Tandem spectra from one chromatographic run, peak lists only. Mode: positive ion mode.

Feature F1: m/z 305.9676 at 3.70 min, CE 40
| m/z | rel. int. |
|---|---|
| 55.0547 | 3 |
| 55.9350 | 5 |
| 57.0704 | 3 |
| 72.9374 | 3 |
| 81.0704 | 3 |
| 95.0855 | 2 |
| 98.0602 | 4 |
| 127.0392 | 2 |
| 174.0386 | 100 |
| 216.8715 | 2 |
| 216.9797 | 2 |
| 232.0025 | 2 |
| 234.9896 | 7 |
| 250.0108 | 2 |
| 263.9039 | 3 |
| 273.8886 | 3 |
| 300.9769 | 5 |
| 303.9878 | 3 |

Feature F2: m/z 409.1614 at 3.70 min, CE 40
| m/z | rel. int. |
|---|---|
| 208.8844 | 21 |
| 219.9285 | 14 |
| 300.9792 | 44 |
| 409.1624 | 100 |

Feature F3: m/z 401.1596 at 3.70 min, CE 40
| m/z | rel. int. |
|---|---|
| 89.0933 | 70 |
| 118.0599 | 75 |
| 136.0297 | 72 |
| 167.0707 | 74 |
| 273.2765 | 89 |
| 300.9793 | 100 |

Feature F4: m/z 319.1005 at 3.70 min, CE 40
| m/z | rel. int. |
|---|---|
| 86.0970 | 15 |
| 117.9803 | 12 |
| 119.9959 | 12 |
| 131.0008 | 13 |
| 142.0163 | 46 |
| 143.9964 | 11 |
| 144.0318 | 25 |
| 158.0110 | 19 |
| 160.0267 | 20 |
| 162.0436 | 10 |
| 162.9409 | 16 |
| 172.9980 | 14 |
| 178.9721 | 27 |
| 188.0217 | 23 |
| 204.9881 | 42 |
| 215.8155 | 31 |
| 217.0486 | 15 |
| 219.0638 | 29 |
| 221.0194 | 100 |
| 223.0585 | 18 |
| 273.1118 | 10 |
| 275.1266 | 42 |

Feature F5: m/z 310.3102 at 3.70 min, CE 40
| m/z | rel. int. |
|---|---|
| 55.0551 | 16 |
| 71.0860 | 16 |
| 83.0856 | 13 |
| 147.0911 | 14 |
| 208.8832 | 20 |
| 218.8686 | 17 |
| 219.8694 | 45 |
| 277.8746 | 18 |
| 295.8926 | 18 |
| 300.9776 | 17 |
| 310.3105 | 100 |

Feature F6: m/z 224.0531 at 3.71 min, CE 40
| m/z | rel. int. |
|---|---|
| 53.0016 | 8 |
| 55.9351 | 35 |
| 72.0818 | 8 |
| 105.9350 | 25 |
| 134.1041 | 9 |
| 136.0613 | 9 |
| 143.0335 | 9 |
| 149.9611 | 56 |
| 165.0556 | 14 |
| 166.9457 | 11 |
| 167.9722 | 32 |
| 180.9628 | 12 |
| 183.9121 | 17 |
| 192.0896 | 11 |
| 193.9653 | 15 |
| 194.9420 | 13 |
| 196.9210 | 9 |
| 201.9239 | 13 |
| 208.9576 | 25 |
| 212.9523 | 9 |
| 214.9256 | 100 |
| 224.0545 | 31 |

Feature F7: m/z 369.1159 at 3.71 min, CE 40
| m/z | rel. int. |
|---|---|
| 60.4891 | 6 |
| 62.3681 | 11 |
| 108.6530 | 9 |
| 118.8091 | 7 |
| 120.8487 | 6 |
| 217.3116 | 60 |
| 300.9659 | 18 |
| 369.1152 | 100 |

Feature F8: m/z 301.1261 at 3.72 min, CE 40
| m/z | rel. int. |
|---|---|
| 95.0501 | 24 |
| 140.1772 | 26 |
| 153.0184 | 23 |
| 177.1156 | 22 |
| 217.2419 | 100 |
| 217.2688 | 86 |
| 258.0544 | 53 |
| 273.0279 | 64 |
| 286.0460 | 62 |

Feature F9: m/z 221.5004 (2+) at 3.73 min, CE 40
| m/z | rel. int. |
|---|---|
| 58.0658 | 100 |
| 59.0691 | 3 |
| 72.9376 | 2 |
| 74.0606 | 4 |
| 90.9480 | 3 |
| 104.1074 | 12 |
| 105.9348 | 2 |
| 111.0805 | 3 |
| 121.0642 | 3 |
| 130.0648 | 6 |
| 132.0446 | 4 |
| 148.0757 | 7 |
| 157.0763 | 4 |
| 158.0602 | 9 |
| 160.0760 | 5 |
| 174.9003 | 3 |
| 175.0868 | 18 |
| 175.1482 | 2 |
| 175.9766 | 3 |
| 192.9110 | 2 |
| 203.0814 | 3 |
| 218.5805 | 4 |

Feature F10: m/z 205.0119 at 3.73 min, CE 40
| m/z | rel. int. |
|---|---|
| 58.0658 | 100 |
| 108.0814 | 3 |
| 146.0600 | 3 |
| 176.9816 | 2 |
| 190.9964 | 5 |
| 205.0132 | 4 |

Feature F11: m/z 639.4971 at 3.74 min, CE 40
| m/z | rel. int. |
|---|---|
| 213.9234 | 100 |
| 213.9497 | 88 |
| 277.7373 | 12 |
| 300.9502 | 26 |
| 300.9900 | 23 |
| 338.1014 | 13 |
| 639.4964 | 92 |

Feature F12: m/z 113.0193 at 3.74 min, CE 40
| m/z | rel. int. |
|---|---|
| 54.0211 | 24 |
| 59.3481 | 24 |
| 62.3707 | 28 |
| 65.2303 | 27 |
| 69.2280 | 26 |
| 72.3949 | 24 |
| 79.4859 | 24 |
| 99.0040 | 35 |
| 113.0233 | 100 |

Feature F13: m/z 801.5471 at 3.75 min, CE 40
| m/z | rel. int. |
|---|---|
| 138.9684 | 40 |
| 162.9341 | 37 |
| 300.9308 | 39 |
| 300.9781 | 100 |
| 679.7052 | 36 |
| 727.7925 | 41 |
| 801.5505 | 50 |

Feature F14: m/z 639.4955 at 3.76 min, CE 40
| m/z | rel. int. |
|---|---|
| 51.9876 | 12 |
| 77.8771 | 15 |
| 78.0149 | 14 |
| 255.0713 | 12 |
| 293.1003 | 12 |
| 300.9569 | 33 |
| 372.9817 | 15 |
| 378.0145 | 14 |
| 546.0547 | 14 |
| 550.6893 | 14 |
| 639.4951 | 100 |

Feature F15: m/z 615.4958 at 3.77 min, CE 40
| m/z | rel. int. |
|---|---|
| 215.9774 | 100 |
| 221.0244 | 9 |
| 300.9483 | 20 |
| 615.4921 | 92 |

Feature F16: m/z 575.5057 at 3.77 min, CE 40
| m/z | rel. int. |
|---|---|
| 56.9431 | 14 |
| 64.0441 | 16 |
| 67.0549 | 33 |
| 81.0706 | 22 |
| 95.0861 | 40 |
| 126.0745 | 18 |
| 141.8827 | 15 |
| 300.9606 | 38 |
| 305.0551 | 18 |
| 575.5031 | 100 |

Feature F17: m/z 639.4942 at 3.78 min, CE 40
| m/z | rel. int. |
|---|---|
| 215.8826 | 100 |
| 300.9518 | 30 |
| 331.2045 | 11 |
| 639.4961 | 76 |

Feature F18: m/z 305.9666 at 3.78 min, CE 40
| m/z | rel. int. |
|---|---|
| 55.0550 | 2 |
| 98.0606 | 3 |
| 174.0388 | 100 |
| 190.0132 | 2 |
| 215.1307 | 13 |
| 215.1560 | 3 |
| 263.9064 | 2 |
| 300.9727 | 4 |

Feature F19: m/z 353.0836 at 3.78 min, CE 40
| m/z | rel. int. |
|---|---|
| 58.9743 | 12 |
| 173.0206 | 17 |
| 193.2005 | 14 |
| 203.0539 | 17 |
| 300.9626 | 100 |
| 353.0847 | 51 |

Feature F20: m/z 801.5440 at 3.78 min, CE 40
| m/z | rel. int. |
|---|---|
| 71.9397 | 32 |
| 77.0058 | 33 |
| 156.1207 | 38 |
| 300.9462 | 100 |
| 801.5482 | 58 |

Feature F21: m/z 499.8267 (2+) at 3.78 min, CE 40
| m/z | rel. int. |
|---|---|
| 83.2790 | 12 |
| 84.6061 | 15 |
| 87.7297 | 15 |
| 91.0995 | 15 |
| 98.5239 | 14 |
| 169.8887 | 15 |
| 183.3820 | 18 |
| 213.6372 | 16 |
| 213.6755 | 39 |
| 213.7136 | 100 |
| 213.7551 | 25 |
| 219.9063 | 13 |
| 221.5142 | 24 |
| 221.5356 | 37 |
| 221.5587 | 16 |
| 222.3749 | 14 |
| 300.9736 | 23 |
| 331.1794 | 15 |
| 457.5544 | 15 |
| 485.8105 | 19 |
| 552.8654 | 17 |
| 727.7509 | 14 |

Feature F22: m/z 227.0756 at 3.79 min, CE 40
| m/z | rel. int. |
|---|---|
| 55.9351 | 32 |
| 84.0810 | 5 |
| 90.9766 | 5 |
| 130.9823 | 14 |
| 144.9976 | 15 |
| 167.0705 | 14 |
| 168.9254 | 6 |
| 169.9328 | 8 |
| 177.0553 | 5 |
| 183.9124 | 100 |
| 185.0289 | 11 |
| 185.9282 | 6 |
| 186.9352 | 4 |
| 187.0453 | 5 |
| 196.9197 | 9 |
| 201.9227 | 50 |
| 203.9381 | 11 |
| 208.9569 | 3 |
| 209.9278 | 8 |
| 211.9068 | 3 |
| 213.9230 | 13 |
| 219.9330 | 13 |

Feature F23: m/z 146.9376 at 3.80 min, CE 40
| m/z | rel. int. |
|---|---|
| 63.2090 | 95 |
| 84.1676 | 100 |

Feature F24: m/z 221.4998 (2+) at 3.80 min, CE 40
| m/z | rel. int. |
|---|---|
| 55.9351 | 3 |
| 58.0658 | 100 |
| 72.9377 | 2 |
| 74.0605 | 5 |
| 90.9481 | 3 |
| 104.1073 | 12 |
| 105.9350 | 2 |
| 111.0805 | 3 |
| 130.0649 | 6 |
| 132.0444 | 4 |
| 148.0755 | 6 |
| 157.0760 | 6 |
| 158.0601 | 11 |
| 160.0757 | 6 |
| 163.9762 | 2 |
| 175.0867 | 20 |
| 175.9769 | 3 |
| 193.1591 | 2 |
| 202.8954 | 3 |
| 203.0813 | 3 |
| 217.1368 | 5 |

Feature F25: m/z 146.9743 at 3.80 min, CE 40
| m/z | rel. int. |
|---|---|
| 53.9227 | 56 |
| 76.8074 | 64 |
| 90.9483 | 100 |
| 101.2918 | 54 |
| 105.6867 | 55 |
| 109.7679 | 57 |

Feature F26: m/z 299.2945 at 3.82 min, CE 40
| m/z | rel. int. |
|---|---|
| 57.0707 | 25 |
| 69.0707 | 14 |
| 71.0859 | 13 |
| 85.1015 | 12 |
| 86.0972 | 12 |
| 103.0756 | 11 |
| 109.1015 | 14 |
| 161.8076 | 10 |
| 181.0496 | 21 |
| 198.8537 | 13 |
| 244.8598 | 12 |
| 258.9012 | 13 |
| 282.2790 | 11 |
| 299.2952 | 100 |

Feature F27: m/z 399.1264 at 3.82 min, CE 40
| m/z | rel. int. |
|---|---|
| 81.0154 | 6 |
| 90.9180 | 6 |
| 92.9669 | 5 |
| 129.8352 | 7 |
| 136.0613 | 11 |
| 216.1078 | 6 |
| 235.2445 | 7 |
| 300.9669 | 19 |
| 399.1268 | 100 |

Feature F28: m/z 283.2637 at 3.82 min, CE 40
| m/z | rel. int. |
|---|---|
| 135.0300 | 4 |
| 152.0566 | 100 |
| 153.0405 | 3 |

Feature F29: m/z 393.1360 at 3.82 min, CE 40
| m/z | rel. int. |
|---|---|
| 85.9477 | 6 |
| 86.0968 | 13 |
| 208.8838 | 8 |
| 216.9580 | 7 |
| 217.1531 | 47 |
| 264.8719 | 8 |
| 300.9425 | 12 |
| 300.9797 | 13 |
| 393.1360 | 100 |

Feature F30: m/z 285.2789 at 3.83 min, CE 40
| m/z | rel. int. |
|---|---|
| 55.9353 | 10 |
| 57.0707 | 10 |
| 84.8754 | 6 |
| 93.0371 | 13 |
| 124.0394 | 22 |
| 152.0568 | 100 |
| 153.0613 | 87 |
| 180.8887 | 9 |
| 208.8842 | 17 |
| 215.9231 | 70 |
| 226.8937 | 14 |
| 242.0575 | 43 |
| 243.0618 | 7 |
| 259.8753 | 9 |
| 270.0524 | 26 |
| 270.8390 | 23 |
| 285.2751 | 13 |

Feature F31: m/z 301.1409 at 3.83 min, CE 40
| m/z | rel. int. |
|---|---|
| 114.9870 | 22 |
| 130.1589 | 23 |
| 212.1107 | 22 |
| 218.7490 | 58 |
| 218.7748 | 100 |
| 258.0509 | 27 |
| 286.0459 | 49 |

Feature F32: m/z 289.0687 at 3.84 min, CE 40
| m/z | rel. int. |
|---|---|
| 57.0707 | 51 |
| 80.8919 | 12 |
| 127.0364 | 15 |
| 171.1372 | 71 |
| 174.0387 | 100 |
| 216.7565 | 34 |

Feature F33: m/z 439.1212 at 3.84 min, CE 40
| m/z | rel. int. |
|---|---|
| 57.0686 | 9 |
| 89.9183 | 9 |
| 107.1464 | 9 |
| 111.9271 | 9 |
| 214.1449 | 100 |
| 214.1713 | 49 |
| 277.8456 | 11 |
| 291.8711 | 9 |
| 299.2296 | 10 |
| 300.9660 | 38 |
| 439.1219 | 56 |

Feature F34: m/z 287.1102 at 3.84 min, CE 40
| m/z | rel. int. |
|---|---|
| 55.9352 | 9 |
| 70.0659 | 6 |
| 72.9378 | 7 |
| 81.0340 | 11 |
| 153.0189 | 5 |
| 185.0384 | 6 |
| 200.8005 | 5 |
| 208.8832 | 7 |
| 229.1805 | 5 |
| 242.0598 | 6 |
| 244.8881 | 8 |
| 263.9058 | 7 |
| 287.1095 | 100 |

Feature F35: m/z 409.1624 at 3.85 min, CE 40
| m/z | rel. int. |
|---|---|
| 83.5295 | 17 |
| 217.5915 | 38 |
| 217.6180 | 91 |
| 300.9553 | 29 |
| 409.1606 | 100 |

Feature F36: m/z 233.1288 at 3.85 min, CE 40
| m/z | rel. int. |
|---|---|
| 55.9353 | 24 |
| 72.9379 | 14 |
| 84.9602 | 20 |
| 86.0969 | 38 |
| 105.9802 | 13 |
| 116.9849 | 13 |
| 117.9801 | 17 |
| 119.9957 | 18 |
| 131.0002 | 76 |
| 143.9955 | 52 |
| 148.0762 | 16 |
| 149.0111 | 13 |
| 155.9961 | 15 |
| 158.0117 | 22 |
| 164.9572 | 13 |
| 177.9568 | 14 |
| 186.0061 | 35 |
| 188.0219 | 100 |
| 204.0173 | 16 |
| 206.0328 | 18 |
| 215.1416 | 74 |
| 233.1296 | 84 |

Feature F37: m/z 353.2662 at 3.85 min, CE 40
| m/z | rel. int. |
|---|---|
| 76.0476 | 26 |
| 86.0968 | 35 |
| 199.8466 | 27 |
| 215.0857 | 28 |
| 215.0951 | 29 |
| 215.1267 | 90 |
| 215.1373 | 100 |
| 300.9728 | 32 |
| 353.2653 | 91 |

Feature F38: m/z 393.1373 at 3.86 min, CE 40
| m/z | rel. int. |
|---|---|
| 86.0966 | 17 |
| 200.8428 | 6 |
| 213.9435 | 92 |
| 284.1514 | 7 |
| 300.9429 | 10 |
| 300.9814 | 10 |
| 320.8296 | 8 |
| 365.2579 | 7 |
| 393.1364 | 100 |

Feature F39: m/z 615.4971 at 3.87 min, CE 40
| m/z | rel. int. |
|---|---|
| 62.3707 | 9 |
| 66.4332 | 9 |
| 84.8556 | 8 |
| 216.7423 | 82 |
| 300.9608 | 18 |
| 615.4932 | 100 |

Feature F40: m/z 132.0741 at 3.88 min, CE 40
| m/z | rel. int. |
|---|---|
| 55.9351 | 100 |
| 56.9431 | 45 |
| 107.9019 | 38 |
| 111.0395 | 37 |

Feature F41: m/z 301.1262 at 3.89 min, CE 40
| m/z | rel. int. |
|---|---|
| 93.1095 | 46 |
| 182.8747 | 55 |
| 220.9963 | 51 |
| 245.9077 | 80 |
| 258.0507 | 66 |
| 273.0308 | 79 |
| 286.0477 | 100 |

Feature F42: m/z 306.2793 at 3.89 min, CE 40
| m/z | rel. int. |
|---|---|
| 98.0604 | 2 |
| 174.0387 | 100 |
| 175.0415 | 4 |
| 190.0134 | 2 |
| 300.9595 | 3 |
| 306.2791 | 23 |

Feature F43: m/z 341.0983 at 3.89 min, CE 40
| m/z | rel. int. |
|---|---|
| 97.1039 | 11 |
| 203.7630 | 12 |
| 269.8564 | 19 |
| 297.1094 | 18 |
| 300.9608 | 41 |
| 320.7327 | 12 |
| 341.0980 | 100 |

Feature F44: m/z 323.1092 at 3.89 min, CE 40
| m/z | rel. int. |
|---|---|
| 86.0966 | 9 |
| 146.0096 | 13 |
| 190.8734 | 16 |
| 191.8390 | 9 |
| 200.8585 | 11 |
| 204.8902 | 15 |
| 208.8839 | 38 |
| 218.8683 | 100 |
| 219.8694 | 12 |
| 225.0127 | 18 |
| 226.8922 | 21 |
| 236.8785 | 16 |
| 248.8825 | 9 |
| 258.8635 | 34 |
| 274.8522 | 9 |
| 276.8736 | 25 |
| 279.1147 | 9 |
| 280.8643 | 11 |
| 294.8868 | 9 |
| 300.9747 | 11 |
| 308.8987 | 56 |
| 323.1096 | 44 |

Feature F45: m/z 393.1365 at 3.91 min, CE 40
| m/z | rel. int. |
|---|---|
| 52.9723 | 4 |
| 55.9922 | 4 |
| 86.0969 | 15 |
| 100.1282 | 5 |
| 192.9095 | 5 |
| 216.1899 | 46 |
| 227.0791 | 4 |
| 282.8518 | 5 |
| 300.9600 | 14 |
| 393.1368 | 100 |

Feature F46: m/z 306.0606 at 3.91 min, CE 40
| m/z | rel. int. |
|---|---|
| 98.0606 | 2 |
| 174.0387 | 100 |
| 216.2033 | 7 |
| 216.2296 | 2 |
| 300.9800 | 2 |

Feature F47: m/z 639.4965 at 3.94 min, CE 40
| m/z | rel. int. |
|---|---|
| 117.0963 | 14 |
| 216.0866 | 100 |
| 216.1132 | 40 |
| 297.7510 | 14 |
| 300.9752 | 27 |
| 304.8987 | 16 |
| 639.4938 | 93 |

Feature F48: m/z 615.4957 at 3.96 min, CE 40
| m/z | rel. int. |
|---|---|
| 106.1126 | 8 |
| 115.0006 | 9 |
| 128.8941 | 8 |
| 215.8090 | 100 |
| 300.9399 | 14 |
| 300.9737 | 21 |
| 305.2290 | 9 |
| 368.4203 | 10 |
| 615.4951 | 89 |

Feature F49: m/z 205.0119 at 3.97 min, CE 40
| m/z | rel. int. |
|---|---|
| 58.0658 | 100 |
| 108.0812 | 3 |
| 146.0599 | 4 |
| 176.9810 | 2 |
| 190.9965 | 6 |
| 205.0128 | 4 |

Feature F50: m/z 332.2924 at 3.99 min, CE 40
| m/z | rel. int. |
|---|---|
| 50.9259 | 45 |
| 61.9680 | 46 |
| 103.9271 | 48 |
| 256.1895 | 53 |
| 300.9605 | 88 |
| 332.2957 | 100 |

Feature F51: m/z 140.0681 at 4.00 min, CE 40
| m/z | rel. int. |
|---|---|
| 59.1246 | 64 |
| 62.3808 | 83 |
| 83.5727 | 60 |
| 125.0237 | 100 |
| 130.9817 | 79 |

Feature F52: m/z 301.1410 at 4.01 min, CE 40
| m/z | rel. int. |
|---|---|
| 208.8838 | 69 |
| 258.0511 | 100 |
| 273.0302 | 76 |
| 283.2379 | 72 |
| 286.0477 | 100 |

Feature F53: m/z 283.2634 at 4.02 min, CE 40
| m/z | rel. int. |
|---|---|
| 135.0303 | 4 |
| 152.0566 | 100 |
| 153.0406 | 3 |
| 217.8317 | 2 |

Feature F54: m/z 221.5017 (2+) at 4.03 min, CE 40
| m/z | rel. int. |
|---|---|
| 55.9351 | 3 |
| 58.0659 | 100 |
| 74.0607 | 5 |
| 90.9481 | 3 |
| 104.1074 | 15 |
| 111.0805 | 3 |
| 118.9422 | 3 |
| 121.0647 | 3 |
| 130.0653 | 6 |
| 132.0442 | 3 |
| 146.0604 | 3 |
| 148.0755 | 7 |
| 157.0760 | 5 |
| 158.0600 | 10 |
| 160.0763 | 6 |
| 175.0872 | 17 |
| 175.9771 | 3 |
| 192.9118 | 3 |
| 193.1594 | 3 |
| 202.8960 | 3 |
| 203.0822 | 4 |
| 216.8452 | 7 |

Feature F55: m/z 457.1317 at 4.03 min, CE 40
| m/z | rel. int. |
|---|---|
| 213.9786 | 31 |
| 214.0160 | 86 |
| 214.0598 | 28 |
| 236.9904 | 30 |
| 293.0169 | 20 |
| 300.9654 | 32 |
| 457.1324 | 100 |

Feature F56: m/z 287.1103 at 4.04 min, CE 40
| m/z | rel. int. |
|---|---|
| 55.9351 | 9 |
| 70.0657 | 8 |
| 81.0341 | 7 |
| 253.7296 | 6 |
| 287.1094 | 100 |

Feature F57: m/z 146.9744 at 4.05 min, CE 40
| m/z | rel. int. |
|---|---|
| 53.1324 | 51 |
| 54.3799 | 56 |
| 62.3664 | 100 |
| 64.2166 | 51 |
| 69.2372 | 62 |
| 88.7438 | 54 |
| 90.9476 | 65 |
| 103.9396 | 67 |
| 135.9223 | 58 |

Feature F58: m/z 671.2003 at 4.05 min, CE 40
| m/z | rel. int. |
|---|---|
| 250.1900 | 72 |
| 300.9479 | 100 |
| 300.9872 | 64 |
| 527.1298 | 65 |
| 579.8514 | 62 |

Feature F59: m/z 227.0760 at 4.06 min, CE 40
| m/z | rel. int. |
|---|---|
| 55.9352 | 35 |
| 130.9820 | 13 |
| 144.9975 | 16 |
| 167.0701 | 10 |
| 168.9258 | 7 |
| 169.9333 | 5 |
| 181.9330 | 4 |
| 183.9123 | 100 |
| 184.9703 | 5 |
| 185.0284 | 11 |
| 185.9293 | 7 |
| 186.9365 | 6 |
| 187.0454 | 6 |
| 196.9203 | 7 |
| 201.9230 | 51 |
| 203.9390 | 10 |
| 209.9283 | 8 |
| 211.9078 | 5 |
| 213.9225 | 11 |
| 214.8466 | 7 |
| 214.8731 | 12 |
| 219.9334 | 15 |

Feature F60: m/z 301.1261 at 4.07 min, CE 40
| m/z | rel. int. |
|---|---|
| 102.0482 | 43 |
| 153.0179 | 54 |
| 258.0529 | 100 |
| 273.0295 | 84 |
| 286.0474 | 79 |

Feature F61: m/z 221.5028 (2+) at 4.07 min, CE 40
| m/z | rel. int. |
|---|---|
| 58.0658 | 100 |
| 59.0692 | 3 |
| 74.0605 | 3 |
| 90.9481 | 3 |
| 104.1074 | 12 |
| 105.9349 | 2 |
| 111.0805 | 3 |
| 118.9428 | 2 |
| 121.0646 | 2 |
| 130.0654 | 5 |
| 132.0444 | 3 |
| 148.0754 | 6 |
| 157.0761 | 3 |
| 158.0601 | 8 |
| 160.0756 | 6 |
| 161.9609 | 3 |
| 174.9012 | 2 |
| 175.0869 | 15 |
| 175.9768 | 3 |
| 193.1592 | 2 |
| 202.8951 | 3 |
| 203.0811 | 3 |

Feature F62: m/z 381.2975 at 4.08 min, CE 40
| m/z | rel. int. |
|---|---|
| 63.0555 | 30 |
| 113.0784 | 36 |
| 125.8510 | 36 |
| 133.8212 | 30 |
| 300.9522 | 99 |
| 300.9922 | 58 |
| 317.1245 | 34 |
| 359.8449 | 39 |
| 381.2973 | 100 |

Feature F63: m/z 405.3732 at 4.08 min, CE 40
| m/z | rel. int. |
|---|---|
| 57.0705 | 26 |
| 87.0109 | 11 |
| 216.8088 | 100 |
| 300.9796 | 24 |
| 325.8146 | 13 |
| 405.3734 | 81 |

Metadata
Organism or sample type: Triticum aestivum
Mass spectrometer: Thermo Q Exactive HF-X Orbitrap
Material: grain
Method: positive polarity, C18
Extract: 80% methanol
Strain: Zhoumai 22
Run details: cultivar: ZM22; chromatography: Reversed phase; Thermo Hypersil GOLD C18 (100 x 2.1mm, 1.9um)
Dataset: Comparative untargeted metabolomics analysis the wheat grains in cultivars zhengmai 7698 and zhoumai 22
